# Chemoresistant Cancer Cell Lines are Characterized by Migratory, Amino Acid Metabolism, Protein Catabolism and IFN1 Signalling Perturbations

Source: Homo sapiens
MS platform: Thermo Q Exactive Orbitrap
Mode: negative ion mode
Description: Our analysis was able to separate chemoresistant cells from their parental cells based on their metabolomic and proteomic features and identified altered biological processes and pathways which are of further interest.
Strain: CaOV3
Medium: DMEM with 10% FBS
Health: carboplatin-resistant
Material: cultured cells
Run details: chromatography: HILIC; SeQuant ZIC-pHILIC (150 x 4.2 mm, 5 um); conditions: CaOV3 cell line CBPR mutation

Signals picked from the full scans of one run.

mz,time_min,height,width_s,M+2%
140.033,14.64,2.2e6,13,-
541.908,14.64,1.9e6,14,-
519.924,14.64,1.7e6,10,-
396.860,14.64,1.7e6,25,-
237.984,14.64,1.6e6,13,-
413.961,14.64,1.5e6,12,-
343.948,14.64,1.4e6,11,-
236.077,14.64,1.2e6,19,-
199.988,14.64,8.8e5,15,-
266.088,14.64,8.4e5,14,-
493.901,14.64,7.1e5,11,-
712.745,14.64,6.7e5,16,-
170.043,14.64,6.4e5,5,-
320.874,14.64,6.3e5,16,-
448.942,14.64,6.2e5,14,-
603.908,14.64,5.9e5,5,-
445.925,14.65,2.2e6,10,-
376.865,14.65,1.9e6,23,-
710.746,14.65,1.5e6,24,-
409.919,14.65,1.4e6,12,-
551.890,14.65,9.3e5,10,-
515.884,14.65,8.8e5,15,-
305.953,14.65,6.7e5,9,-
625.889,14.65,6.6e5,6,-
471.919,14.65,6.5e5,8,-
180.025,14.67,4.3e6,14,-
351.961,14.67,4.1e6,11,-
394.851,14.67,3.3e6,30,-
224.015,14.67,2.5e6,13,-
303.955,14.67,2.0e6,14,-
511.897,14.67,1.9e6,11,-
391.953,14.67,1.9e6,11,-
670.754,14.67,1.7e6,17,-
416.860,14.67,1.1e6,26,-
406.843,14.67,1.1e6,27,-
383.950,14.67,1.0e6,14,-
489.913,14.67,8.2e5,8,-
200.054,14.67,8.0e5,9,-
834.676,14.67,7.3e5,23,-
299.117,14.67,6.6e5,11,-
